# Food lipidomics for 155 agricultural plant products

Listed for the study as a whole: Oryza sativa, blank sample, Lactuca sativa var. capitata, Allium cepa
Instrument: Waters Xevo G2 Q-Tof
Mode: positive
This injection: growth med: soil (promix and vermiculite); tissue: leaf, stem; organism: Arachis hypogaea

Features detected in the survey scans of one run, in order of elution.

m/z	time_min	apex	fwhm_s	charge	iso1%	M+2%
391.224	2.00	1.7e3	5	1	34	-
786.500	2.00	8.2e2	6	-	-	-
461.168	2.00	8.2e2	6	-	-	-
279.228	2.00	7.2e2	5	-	-	-
244.218	2.00	7.1e2	6	-	-	-
149.134	2.00	6.1e2	5	-	-	-
283.201	2.00	3.4e2	8	-	-	-
702.484	2.02	5.8e2	4	-	-	-
287.223	2.02	5.3e2	7	-	-	-
107.073	2.03	6.1e2	3	-	-	-
702.455	2.03	4.8e2	5	-	-	-
391.278	2.03	3.5e2	8	-	-	-
583.410	2.04	1.3e3	8	-	-	-
169.131	2.04	5.7e2	13	-	-	-
660.417	2.05	1.0e3	3	1	47	-
674.449	2.05	8.8e2	3	-	-	-
188.957	2.05	7.8e2	4	-	-	-
584.422	2.05	4.9e2	7	-	-	-
599.409	2.05	4.4e2	5	-	-	-
692.441	2.05	4.1e2	4	-	-	-
520.337	2.05	3.6e2	3	-	-	-
167.109	2.05	3.4e2	4	-	-	-
702.472	2.06	6.0e2	2	-	-	-
698.441	2.06	5.7e2	4	-	-	-
585.417	2.06	5.5e2	4	-	-	-
686.447	2.07	1.5e3	6	1	34	-
472.393	2.07	3.6e2	2	-	-	-
962.044	2.07	7.4e2	2	-	-	-
889.544	2.07	5.2e2	2	-	-	-
674.439	2.08	8.5e2	3	-	-	-
171.146	2.08	7.5e2	5	-	-	-
691.401	2.08	4.4e2	4	-	-	-
586.425	2.08	4.4e2	2	-	-	-
633.440	2.08	3.8e2	3	-	-	-
893.478	2.08	3.4e2	4	-	-	-
602.422	2.08	1.4e3	8	1	31	-
259.204	2.08	1.3e3	3	-	-	-
199.165	2.08	7.4e2	3	-	-	-
585.430	2.08	7.2e2	4	-	-	-
718.473	2.08	5.1e2	2	-	-	-
812.506	2.08	8.6e2	4	1	51	-
336.324	2.09	7.6e2	3	-	-	-
799.490	2.09	5.1e2	2	-	-	-
786.490	2.09	4.3e2	2	-	-	-
718.460	2.10	5.3e2	3	-	-	-
169.134	2.10	5.0e2	2	-	-	-
170.131	2.11	1.2e3	2	-	-	-
646.439	2.11	8.4e2	4	-	-	-
840.544	2.11	6.2e2	11	-	-	-
647.466	2.11	4.1e2	2	-	-	-
798.488	2.12	8.4e2	4	-	-	-
286.226	2.12	7.0e2	6	-	-	-
633.414	2.12	6.8e2	3	-	-	-
632.453	2.12	5.8e2	3	-	-	-
609.260	2.12	5.5e2	2	-	-	-
615.410	2.12	5.2e2	1	-	-	-
144.984	2.12	3.6e2	4	-	-	-
770.460	2.12	1.0e3	3	-	-	-
190.955	2.12	8.7e2	12	-	-	-
179.069	2.13	8.2e2	7	-	-	-
700.456	2.13	8.0e2	5	-	-	-
841.545	2.13	5.7e2	4	-	-	-
392.269	2.13	4.1e2	4	-	-	-
188.958	2.15	9.6e2	22	-	-	-
393.277	2.15	8.9e2	6	-	-	-
609.445	2.15	8.8e2	4	-	-	-
312.361	2.15	8.6e2	5	-	-	-
772.510	2.15	6.0e2	4	-	-	-
838.524	2.15	6.0e2	13	-	-	-
625.457	2.15	3.8e2	4	-	-	-
375.275	2.15	3.7e2	4	-	-	-
582.392	2.15	3.6e2	4	-	-	-
824.530	2.16	5.6e2	13	-	-	-
633.404	2.16	5.6e2	4	1	52	-
843.480	2.16	3.8e2	5	-	-	-
585.444	2.16	3.7e2	14	-	-	-
512.338	2.17	9.0e2	4	-	-	-
184.073	2.17	7.6e2	7	-	-	-
190.961	2.17	7.2e2	5	-	-	-
620.426	2.17	6.9e2	5	-	-	-
822.519	2.17	6.1e2	6	-	-	-
311.168	2.17	3.3e2	4	-	-	-
958.040	2.18	9.9e2	4	-	-	-
827.474	2.20	4.4e2	6	-	-	-
335.256	2.23	8.6e2	9	-	-	-
171.151	2.23	8.0e2	19	-	-	-
802.503	2.23	7.8e2	11	-	-	-
759.504	2.23	6.2e2	11	-	-	-
872.539	2.23	6.1e2	6	-	-	-
856.525	2.23	4.7e2	7	-	-	-
583.405	2.25	6.9e2	9	-	-	-
705.468	2.25	6.4e2	10	-	-	-
199.168	2.25	5.0e2	7	-	-	-
839.548	2.25	4.8e2	11	-	-	-
357.289	2.28	7.2e2	8	-	-	-
815.525	2.31	1.1e3	5	-	-	-
650.439	2.31	5.4e2	11	-	-	-
660.479	2.31	3.7e2	8	-	-	-
335.234	2.31	3.7e2	5	-	-	-
733.435	2.34	1.0e3	5	-	-	-
547.388	2.34	5.8e2	11	-	-	-
617.425	2.34	4.7e2	7	-	-	-
758.472	2.34	4.7e2	5	-	-	-
714.504	2.34	3.3e2	14	-	-	-
678.435	2.35	1.0e3	7	-	-	-
773.482	2.35	8.8e2	8	-	-	-
414.304	2.36	5.5e2	8	-	-	-
301.215	2.36	4.8e2	7	-	-	-
986.586	2.36	4.3e2	7	-	-	-
300.292	2.36	3.8e2	10	-	-	-
199.172	2.36	3.3e2	10	-	-	-
580.396	2.37	1.1e3	5	-	-	-
387.132	2.37	7.7e2	4	-	-	-
721.487	2.37	4.7e2	11	-	-	-
690.490	2.37	4.4e2	4	-	-	-
987.609	2.37	3.6e2	8	-	-	-
738.479	2.39	1.5e3	5	-	-	-
660.432	2.39	1.2e3	7	-	-	-
581.396	2.39	1.1e3	5	-	-	-
559.396	2.39	9.8e2	6	-	-	-
721.454	2.39	9.7e2	6	1	60	-
743.431	2.39	9.6e2	6	-	-	-
385.128	2.39	6.2e2	4	-	-	-
599.410	2.41	1.0e3	10	-	-	-
772.526	2.42	7.6e2	12	-	-	-
661.420	2.44	6.5e2	8	-	-	-
744.483	2.47	8.1e2	4	-	-	-
547.402	2.47	4.6e2	9	-	-	-
829.506	2.49	3.9e2	6	-	-	-
337.261	2.49	3.5e2	10	-	-	-
379.280	2.49	3.3e2	6	-	-	-
697.474	2.51	1.2e3	4	-	-	-
182.126	2.51	6.1e2	8	-	-	-
624.416	2.51	5.8e2	12	1	30	-
270.279	2.54	1.4e3	7	-	-	-
283.210	2.54	7.6e2	6	-	-	-
491.351	2.54	6.5e2	8	-	-	-
623.405	2.54	4.8e2	6	-	-	-
509.361	2.54	3.6e2	9	-	-	-
679.472	2.56	1.9e3	8	-	-	-
167.107	2.56	1.4e3	4	-	-	-
1086.578	2.56	6.4e2	6	-	-	-
706.479	2.56	6.1e2	5	-	-	-
335.254	2.56	6.0e2	12	-	-	-
757.463	2.56	4.9e2	9	-	-	-
660.459	2.56	3.7e2	9	-	-	-
118.088	2.56	3.2e2	5	-	-	-
271.276	2.58	6.3e2	18	-	-	-
371.103	2.58	4.4e2	11	-	-	-
265.252	2.59	9.4e2	4	-	-	-
568.421	2.61	1.2e3	8	-	-	-
339.287	2.61	1.0e3	10	-	-	-
1080.576	2.63	1.5e3	8	-	-	-
618.432	2.63	1.2e3	10	-	-	-
841.553	2.63	7.4e2	11	-	-	-
1018.309	2.65	1.1e3	5	-	-	-
1357.754	2.67	1.5e3	6	-	-	-
147.933	2.67	1.1e3	24	-	-	-
690.507	2.67	9.0e2	9	-	-	-
1358.081	2.67	8.0e2	6	-	-	-
170.130	2.67	7.9e2	20	-	-	-
129.101	2.67	4.4e2	15	-	-	-
221.152	2.69	2.0e3	7	-	-	-
221.156	2.71	1.9e3	11	-	-	-
602.315	2.71	1.1e3	9	-	-	-
773.514	2.71	7.7e2	5	-	-	-
301.218	2.71	7.1e2	10	-	-	-
188.961	2.71	6.3e2	16	-	-	-
445.311	2.71	6.2e2	4	-	-	-
492.347	2.71	6.1e2	9	-	-	-
970.613	2.72	1.4e3	7	-	-	-
968.591	2.72	8.6e2	10	-	-	-
175.145	2.72	5.8e2	6	-	-	-
611.453	2.72	5.1e2	7	-	-	-
822.539	2.74	9.9e2	11	-	-	-
642.470	2.75	1.1e3	5	-	-	-
660.471	2.75	5.5e2	10	-	-	-
328.323	2.75	5.5e2	13	-	-	-
463.379	2.77	6.2e2	6	-	-	-
568.433	2.77	5.4e2	7	-	-	-
810.540	2.77	4.0e2	6	-	-	-
965.622	2.77	3.4e2	7	-	-	-
842.567	2.79	9.7e2	6	-	-	-
155.111	2.79	3.6e2	4	-	-	-
565.407	2.83	9.4e2	9	-	-	-
666.475	2.86	1.5e3	6	-	-	-
568.413	2.86	1.1e3	12	-	-	-
520.353	2.86	7.4e2	5	-	-	-
491.347	2.88	1.0e3	10	-	-	-
970.624	2.88	1.0e3	6	-	-	-
434.297	2.88	5.8e2	5	-	-	-
971.602	2.88	4.0e2	8	-	-	-
848.582	2.89	2.0e3	9	-	-	-
181.123	2.89	9.8e2	5	-	-	-
586.450	2.89	7.2e2	8	-	-	-
175.150	2.89	3.4e2	5	-	-	-
412.771	2.91	7.0e2	4	-	-	-
118.085	2.91	6.6e2	3	-	-	-
363.267	2.91	4.7e2	9	-	-	-
707.526	2.91	3.3e2	6	-	-	-
